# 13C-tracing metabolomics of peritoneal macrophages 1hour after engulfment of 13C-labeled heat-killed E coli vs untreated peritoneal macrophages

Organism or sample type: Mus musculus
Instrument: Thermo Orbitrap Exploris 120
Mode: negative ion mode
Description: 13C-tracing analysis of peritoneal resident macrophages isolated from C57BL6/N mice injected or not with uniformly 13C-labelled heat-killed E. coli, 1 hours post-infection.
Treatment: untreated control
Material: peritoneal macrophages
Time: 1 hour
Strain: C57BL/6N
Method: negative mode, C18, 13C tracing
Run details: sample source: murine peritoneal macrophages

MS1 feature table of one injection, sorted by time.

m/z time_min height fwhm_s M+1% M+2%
174.002 3.74 1.4e5 1 - -
119.947 3.74 1.1e5 2 - -
291.008 3.74 1.0e5 1 - -
142.975 3.74 9.3e4 2 - -
209.004 3.74 9.0e4 1 - -
217.003 3.74 9.0e4 1 - -
211.059 3.74 8.8e4 1 - -
387.026 3.74 6.9e4 1 - -
229.145 3.75 1.9e5 7 - -
173.118 3.75 1.7e5 4 - -
232.925 3.75 1.0e5 2 - -
122.072 3.75 1.0e5 2 - -
601.323 3.75 9.6e4 2 - -
154.947 3.75 8.1e4 6 - -
236.971 3.75 7.7e4 1 - -
196.902 3.75 7.7e5 1 - -
195.906 3.75 3.1e5 1 - -
199.897 3.75 2.9e5 1 - -
243.160 3.75 2.5e5 1 - -
96.976 3.75 2.1e5 3 - -
208.935 3.75 2.1e5 2 - -
272.883 3.75 2.0e5 1 - -
187.134 3.75 1.3e5 2 - -
183.103 3.75 1.2e5 3 - -
197.902 3.75 8.8e4 1 - -
210.931 3.75 8.2e4 1 - -
100.934 3.75 6.9e4 15 - -
185.118 3.76 3.7e5 2 - -
161.046 3.76 3.4e5 9 - -
277.874 3.76 2.8e5 2 - -
242.176 3.76 2.2e5 2 - -
343.213 3.76 1.5e5 1 - -
174.954 3.76 1.2e5 1 - -
162.931 3.76 7.9e4 1 - -
103.004 3.76 3.2e5 3 - -
176.949 3.76 2.4e5 2 - -
122.970 3.76 1.9e5 1 - -
290.903 3.76 1.6e5 2 - -
199.134 3.76 1.3e5 2 - -
271.192 3.76 1.1e5 2 - -
